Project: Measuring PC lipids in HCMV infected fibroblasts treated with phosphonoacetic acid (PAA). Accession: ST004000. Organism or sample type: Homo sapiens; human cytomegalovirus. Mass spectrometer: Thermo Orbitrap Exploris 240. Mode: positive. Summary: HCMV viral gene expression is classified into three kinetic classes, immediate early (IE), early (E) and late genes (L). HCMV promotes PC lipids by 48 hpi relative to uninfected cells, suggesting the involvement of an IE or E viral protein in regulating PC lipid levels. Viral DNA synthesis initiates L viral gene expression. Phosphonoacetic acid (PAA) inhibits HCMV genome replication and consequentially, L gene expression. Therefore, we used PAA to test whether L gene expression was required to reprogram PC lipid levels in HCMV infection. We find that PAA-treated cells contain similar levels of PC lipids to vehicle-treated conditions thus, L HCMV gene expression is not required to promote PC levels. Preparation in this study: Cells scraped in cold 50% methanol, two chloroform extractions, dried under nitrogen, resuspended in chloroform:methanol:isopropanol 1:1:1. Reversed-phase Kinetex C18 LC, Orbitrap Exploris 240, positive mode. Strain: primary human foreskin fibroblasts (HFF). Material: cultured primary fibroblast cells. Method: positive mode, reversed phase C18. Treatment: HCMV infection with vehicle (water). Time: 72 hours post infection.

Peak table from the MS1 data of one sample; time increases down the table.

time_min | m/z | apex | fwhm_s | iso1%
12.21 | 1317.2168 | 4.7e5 | 3 | 80
12.21 | 422.3265 | 1.4e5 | 8 | -
12.21 | 685.5890 | 1.3e5 | 8 | -
12.23 | 1896.7409 | 7.1e5 | 4 | 145
12.23 | 663.5476 | 4.2e5 | 5 | 65
12.23 | 1037.8504 | 3.9e5 | 4 | 103
12.23 | 713.6963 | 3.2e5 | 10 | -
12.23 | 495.4139 | 2.4e5 | 24 | -
12.23 | 566.8880 | 2.0e5 | 26 | -
12.23 | 226.2166 | 2.0e5 | 18 | -
12.23 | 216.1958 | 1.7e5 | 15 | -
12.23 | 737.6972 | 1.3e5 | 6 | -
12.23 | 444.4041 | 9.5e4 | 6 | -
12.24 | 802.7433 | 7.2e5 | 5 | 75
12.24 | 774.7119 | 6.5e5 | 6 | -
12.24 | 788.7281 | 4.5e5 | 5 | 71
12.24 | 739.5786 | 3.2e5 | 4 | -
12.24 | 458.4204 | 1.7e5 | 9 | -
12.24 | 1035.9143 | 1.5e5 | 11 | -
12.24 | 447.3461 | 1.0e5 | 8 | -
12.26 | 905.7568 | 2.5e5 | 17 | 76
12.26 | 294.9388 | 2.0e5 | 89 | -
12.28 | 430.9135 | 5.6e5 | 457 | -
12.28 | 985.8979 | 3.8e5 | 20 | -
12.28 | 394.2934 | 2.1e5 | 28 | -
12.28 | 761.2204 | 1.4e5 | 75 | -
12.28 | 312.3260 | 1.4e5 | 9 | -
12.29 | 257.2264 | 5.2e5 | 6 | -
12.29 | 259.2419 | 4.4e5 | 6 | -
12.29 | 472.4360 | 3.1e5 | 8 | -
12.29 | 1533.3600 | 3.0e5 | 4 | -
12.29 | 566.5698 | 2.2e5 | 23 | -
12.29 | 538.5380 | 2.0e5 | 17 | -
12.29 | 313.2888 | 1.9e5 | 8 | -
12.31 | 651.6074 | 8.3e5 | 4 | -
12.31 | 243.2107 | 7.2e5 | 5 | -
12.31 | 970.8787 | 5.1e5 | 18 | 66
12.31 | 287.2732 | 4.8e5 | 6 | -
12.31 | 996.8948 | 4.6e5 | 12 | -
12.31 | 339.3451 | 3.6e5 | 368 | -
12.31 | 367.3765 | 2.8e5 | 11 | -
12.31 | 371.3673 | 2.7e5 | 8 | -
12.31 | 682.6491 | 2.5e5 | 5 | -
12.31 | 683.6524 | 2.1e5 | 4 | -
12.31 | 778.5892 | 2.1e5 | 11 | -
12.31 | 1034.9087 | 2.1e5 | 8 | -
12.31 | 625.6433 | 2.0e5 | 53 | -
12.31 | 258.1798 | 1.8e5 | 14 | -
12.31 | 446.8875 | 1.7e5 | 42 | -
12.31 | 611.1850 | 1.6e5 | 24 | -
12.32 | 1063.8666 | 8.2e5 | 8 | 95
12.32 | 950.8172 | 7.4e5 | 7 | 81
12.32 | 225.1961 | 6.2e5 | 821 | -
12.32 | 838.7856 | 4.3e5 | 9 | 51
12.32 | 273.2575 | 3.9e5 | 7 | -
12.32 | 685.2029 | 3.7e5 | 11 | -
12.32 | 932.7752 | 3.0e5 | 10 | -
12.32 | 256.0460 | 2.6e5 | 12 | -
12.32 | 694.7180 | 2.1e5 | 12 | -
12.32 | 430.3891 | 1.4e5 | 29 | -
12.32 | 338.2842 | 1.4e5 | 43 | -
12.34 | 706.6494 | 8.5e5 | 5 | 58
12.34 | 371.3155 | 4.6e5 | 380 | -
12.36 | 1307.2332 | 2.5e5 | 6 | 117
12.36 | 439.4621 | 1.7e5 | 6 | -
12.36 | 458.4205 | 1.6e5 | 7 | -
12.37 | 1010.9110 | 6.1e5 | 12 | 75
12.37 | 968.8639 | 4.4e5 | 8 | 70
12.37 | 997.8977 | 3.1e5 | 11 | -
12.37 | 931.7714 | 3.0e5 | 11 | -
12.37 | 914.8173 | 2.9e5 | 9 | 91
12.37 | 924.7499 | 2.8e5 | 6 | -
12.37 | 698.2546 | 1.5e5 | 13 | -
12.37 | 1351.2083 | 1.4e5 | 6 | -
12.39 | 982.8791 | 3.6e5 | 10 | 69
12.39 | 749.6206 | 2.4e5 | 5 | -
12.39 | 976.8332 | 2.0e5 | 11 | -
12.39 | 760.6965 | 1.0e5 | 5 | -
12.40 | 786.7120 | 5.6e5 | 6 | 53
12.40 | 828.7589 | 4.3e5 | 4 | 53
12.40 | 800.7274 | 3.5e5 | 5 | 42
12.40 | 949.8946 | 3.2e5 | 13 | -
12.40 | 814.7433 | 2.5e5 | 6 | -
12.40 | 802.7407 | 1.7e5 | 5 | -
12.40 | 624.2358 | 1.1e5 | 17 | -
12.40 | 221.1172 | 8.4e4 | 18 | -
12.40 | 217.1070 | 8.1e4 | 18 | -
12.40 | 394.3467 | 8.0e4 | 11 | -
12.42 | 864.8013 | 8.2e5 | 9 | 71
12.42 | 952.8323 | 6.4e5 | 10 | 62
12.42 | 715.5792 | 3.5e5 | 6 | 45
12.42 | 994.8794 | 2.7e5 | 9 | 52
12.42 | 1372.2687 | 1.8e5 | 4 | -
12.42 | 1008.8941 | 1.3e5 | 8 | -
12.42 | 869.7573 | 1.2e5 | 7 | -
12.42 | 383.3672 | 1.1e5 | 10 | -
12.42 | 570.4574 | 1.0e5 | 9 | -
12.42 | 700.2539 | 9.6e4 | 16 | -
12.42 | 1376.2191 | 9.4e4 | 5 | -
12.42 | 453.3669 | 8.5e4 | 13 | -
12.44 | 1036.9262 | 2.8e5 | 10 | 61
12.44 | 1089.8821 | 2.4e5 | 6 | 71
12.44 | 1022.9115 | 1.7e5 | 9 | 68
12.44 | 680.7025 | 1.1e5 | 9 | -
12.44 | 531.4621 | 1.1e5 | 6 | -
12.44 | 705.4206 | 1.0e5 | 34 | -
12.44 | 561.1598 | 6.9e4 | 8 | -
12.45 | 661.5893 | 1.4e5 | 10 | -
12.45 | 957.7877 | 1.1e5 | 9 | -
12.45 | 306.2905 | 9.6e4 | 9 | -
12.45 | 423.3257 | 9.4e4 | 18 | -
12.45 | 379.9165 | 9.3e4 | 17 | -
12.45 | 908.2590 | 7.7e4 | 9 | -
12.45 | 544.1374 | 6.5e4 | 7 | -
12.47 | 652.6712 | 3.4e5 | 81 | -
12.47 | 940.8325 | 1.8e5 | 5 | 65
12.47 | 258.2700 | 6.4e4 | 6 | -
12.48 | 974.9067 | 4.4e5 | 14 | 65
12.48 | 895.7734 | 1.9e5 | 6 | 49
12.48 | 882.7908 | 1.2e5 | 6 | -
12.48 | 834.7908 | 1.1e5 | 7 | -
12.48 | 685.4355 | 1.0e5 | 6 | -
12.48 | 1798.4829 | 9.8e4 | 4 | -
12.48 | 703.5783 | 7.6e4 | 6 | -
12.48 | 467.4934 | 6.7e4 | 13 | -
12.50 | 840.7588 | 1.4e5 | 4 | -
12.50 | 226.1995 | 1.1e5 | 17 | -
12.52 | 770.6807 | 8.4e5 | 5 | 54
12.52 | 854.7747 | 2.1e5 | 4 | 61
12.52 | 978.8479 | 1.7e5 | 13 | 85
12.52 | 826.7432 | 1.4e5 | 4 | -
12.52 | 371.3671 | 1.2e5 | 6 | -
12.52 | 670.6492 | 7.7e4 | 4 | -
12.53 | 682.6497 | 4.3e5 | 6 | 58
12.53 | 812.7279 | 3.1e5 | 5 | 47
12.53 | 766.7408 | 2.9e5 | 11 | 49
12.53 | 277.1797 | 1.3e5 | 28 | -
12.53 | 371.1012 | 8.2e4 | 8 | -
12.55 | 908.8636 | 7.8e5 | 6 | 70
12.55 | 857.7568 | 3.6e5 | 5 | 54
12.55 | 687.6051 | 3.1e5 | 10 | 43
12.55 | 985.8984 | 2.0e5 | 18 | -
12.55 | 873.7306 | 1.6e5 | 5 | -
12.55 | 835.2383 | 1.2e5 | 26 | -
12.55 | 468.3883 | 7.5e4 | 7 | -
12.55 | 467.3827 | 6.8e4 | 27 | -
12.55 | 496.4198 | 6.2e4 | 14 | -
12.56 | 1013.9296 | 4.0e5 | 17 | -
12.56 | 998.9102 | 3.6e5 | 20 | -
12.58 | 725.6205 | 6.5e5 | 6 | 57
12.58 | 790.7435 | 5.1e5 | 6 | 73
12.58 | 916.8324 | 3.5e5 | 8 | 67
12.58 | 741.5942 | 1.6e5 | 5 | 68
12.58 | 933.7879 | 1.6e5 | 18 | -
12.58 | 304.2287 | 7.7e4 | 4 | -
12.60 | 776.7277 | 7.5e5 | 6 | 61
12.60 | 971.8828 | 3.6e5 | 14 | -
12.60 | 821.1907 | 8.2e4 | 13 | -
12.61 | 228.2322 | 2.0e5 | 12 | -
12.61 | 216.1958 | 1.8e5 | 18 | -
12.61 | 1274.0493 | 1.2e5 | 4 | 94
12.61 | 596.6084 | 9.7e4 | 13 | -
12.61 | 545.4391 | 9.0e4 | 14 | -
12.61 | 738.5499 | 8.4e4 | 17 | -
12.63 | 899.7462 | 4.1e5 | 6 | 77
12.63 | 860.8061 | 8.6e4 | 8 | -
12.64 | 593.5976 | 1.1e5 | 42 | -
12.64 | 778.5537 | 1.0e5 | 26 | -
12.64 | 206.1902 | 9.5e4 | 14 | -
12.64 | 540.4467 | 8.0e4 | 16 | -
12.66 | 708.6650 | 1.4e5 | 9 | -
12.66 | 515.8910 | 1.3e5 | 49 | -
12.68 | 1012.9259 | 5.0e5 | 19 | -
12.68 | 1038.9419 | 2.9e5 | 11 | 85
12.68 | 996.8949 | 2.7e5 | 10 | 72
12.68 | 694.7183 | 1.8e5 | 24 | -
12.68 | 352.8975 | 1.6e5 | 13 | -
12.68 | 959.8032 | 1.2e5 | 12 | -
12.68 | 447.3466 | 1.2e5 | 16 | -
12.68 | 712.4867 | 6.7e4 | 9 | -
12.69 | 954.8478 | 7.7e5 | 9 | 75
12.69 | 802.7433 | 3.8e5 | 7 | 41
12.69 | 830.7745 | 3.6e5 | 7 | 67
12.69 | 925.7617 | 3.3e5 | 6 | -
12.69 | 653.6744 | 1.7e5 | 41 | -
12.69 | 1024.9261 | 1.6e5 | 12 | 79
12.69 | 318.2446 | 1.3e5 | 18 | -
12.69 | 1871.5031 | 1.1e5 | 4 | -
12.69 | 611.1846 | 1.1e5 | 21 | -
12.71 | 1328.2212 | 8.2e5 | 4 | 89
12.71 | 670.6497 | 7.1e5 | 5 | 55
12.71 | 726.7121 | 6.5e5 | 5 | 61
12.71 | 740.7238 | 5.2e5 | 9 | 68
12.71 | 624.6404 | 4.1e5 | 50 | -
12.71 | 926.7650 | 3.3e5 | 7 | -
12.71 | 751.6360 | 2.9e5 | 7 | 43
12.71 | 691.5792 | 2.7e5 | 5 | -
12.71 | 999.9139 | 2.5e5 | 20 | -
12.71 | 386.3782 | 2.2e5 | 6 | -
12.71 | 1982.8457 | 1.5e5 | 6 | -
